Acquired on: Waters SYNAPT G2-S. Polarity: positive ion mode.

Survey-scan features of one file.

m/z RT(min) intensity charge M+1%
471.287 12.89 2.0e4 1 27
138.103 12.97 7.2e3 - -
152.118 12.99 3.3e3 - -
204.124 13.06 3.8e3 - -
149.082 13.07 1.2e4 - -
202.108 13.07 4.0e3 - -
148.087 13.12 4.0e3 - -
163.098 13.22 9.5e3 - -
485.302 13.30 3.2e3 1 30
176.093 13.32 5.4e3 - -
167.129 13.33 4.0e3 - -
469.328 13.37 3.6e3 1 32
151.097 13.39 1.3e4 - -
122.071 13.41 8.7e3 - -
190.108 13.45 7.8e3 1 12
175.097 13.45 4.3e3 - -
188.093 13.48 4.1e3 - -
217.119 13.48 3.0e3 - -
165.114 13.51 7.1e3 - -
135.067 13.51 2.9e3 - -
192.124 13.54 7.3e3 - -
126.103 13.54 6.2e3 - -
112.087 13.54 5.8e3 - -
136.087 13.56 1.0e4 - -
134.071 13.56 4.0e3 - -
161.082 13.58 5.4e3 - -
124.087 13.59 9.7e3 - -
177.113 13.61 5.1e3 - -
178.108 13.63 6.2e3 - -
150.102 13.64 6.3e3 - -
137.082 13.64 5.6e3 - -
206.140 13.66 3.5e3 - -
139.098 13.69 2.9e3 - -
174.089 13.69 2.8e3 - -
109.076 13.69 2.6e3 - -
179.129 13.76 4.1e3 - -
857.698 13.87 6.8e3 1 57
872.714 13.87 5.0e3 1 59
925.752 13.87 3.5e3 1 42
885.725 13.87 2.6e3 - -
843.682 13.89 2.4e4 1 54
921.729 13.89 2.4e4 1 56
869.698 13.89 2.0e4 1 52
895.714 13.89 1.9e4 1 56
897.725 13.89 1.1e4 1 46
831.682 13.89 6.2e3 1 55
229.141 13.90 6.6e3 1 27
883.714 13.90 3.4e3 1 60
846.696 13.92 3.5e3 - -
923.741 13.94 1.3e4 1 46
871.709 13.94 1.1e4 - -
827.709 13.94 9.5e3 1 53
301.075 13.94 3.0e3 - -
905.755 13.95 8.1e3 1 62
853.724 13.95 7.4e3 1 62
879.740 13.95 6.5e3 1 59
881.752 13.95 3.9e3 1 52
855.737 13.98 4.3e3 - -
217.105 13.98 3.0e3 - -
841.724 13.98 3.0e3 1 61
240.232 14.00 5.6e3 1 16
381.251 14.00 3.9e3 1 25
343.295 14.00 3.0e3 1 27
113.963 14.02 7.7e3 - -
143.959 14.03 3.3e3 - -
139.989 14.05 6.4e5 1 3
115.964 14.05 1.7e5 - -
116.972 14.05 1.5e5 1 2
165.991 14.05 1.2e5 1 5
100.956 14.05 8.6e4 1 4
124.964 14.05 8.4e4 1 5
117.959 14.05 5.7e4 - -
143.981 14.05 1.9e4 - -
184.001 14.05 1.2e4 - -
133.975 14.05 1.1e4 - -
130.952 14.05 8.9e3 - -
128.961 14.05 7.7e3 - -
119.957 14.05 6.4e3 - -
171.978 14.05 6.2e3 - -
138.980 14.05 6.1e3 - -
120.965 14.05 5.9e3 - -
169.984 14.05 5.4e3 - -
145.980 14.05 5.4e3 - -
185.996 14.05 4.9e3 - -
108.517 14.05 4.0e3 - -
135.970 14.05 4.0e3 - -
207.018 14.05 4.0e3 - -
250.862 14.05 4.0e3 - -
100.510 14.05 3.8e3 - -
132.946 14.05 3.7e3 - -
148.961 14.05 3.6e3 - -
451.155 14.05 3.4e3 1 26
122.964 14.05 3.2e3 - -
243.884 14.05 3.0e3 - -
156.991 14.05 2.9e3 - -
198.939 14.07 1.2e4 - -
214.917 14.08 6.6e4 - -
229.892 14.08 3.3e4 - -
112.967 14.08 1.5e4 - -
232.890 14.08 1.4e4 - -
234.886 14.08 6.0e3 - -
344.875 14.08 5.3e3 - -
232.927 14.08 5.3e3 - -
244.868 14.08 4.7e3 - -
247.866 14.08 4.0e3 - -
187.002 14.08 3.8e3 - -
121.967 14.08 3.3e3 - -
247.903 14.08 3.3e3 - -
125.986 14.10 1.1e4 - -
140.962 14.10 7.0e3 - -
392.155 14.10 6.3e3 1 23
420.187 14.10 3.4e3 1 26
184.885 14.10 3.0e3 - -
433.182 14.10 2.6e3 - -
182.962 14.16 4.0e3 - -
130.958 14.16 3.1e3 - -
137.964 14.20 3.5e3 - -
145.035 14.23 2.9e3 - -
131.930 14.49 5.5e3 1 11
128.951 14.51 4.0e4 - -
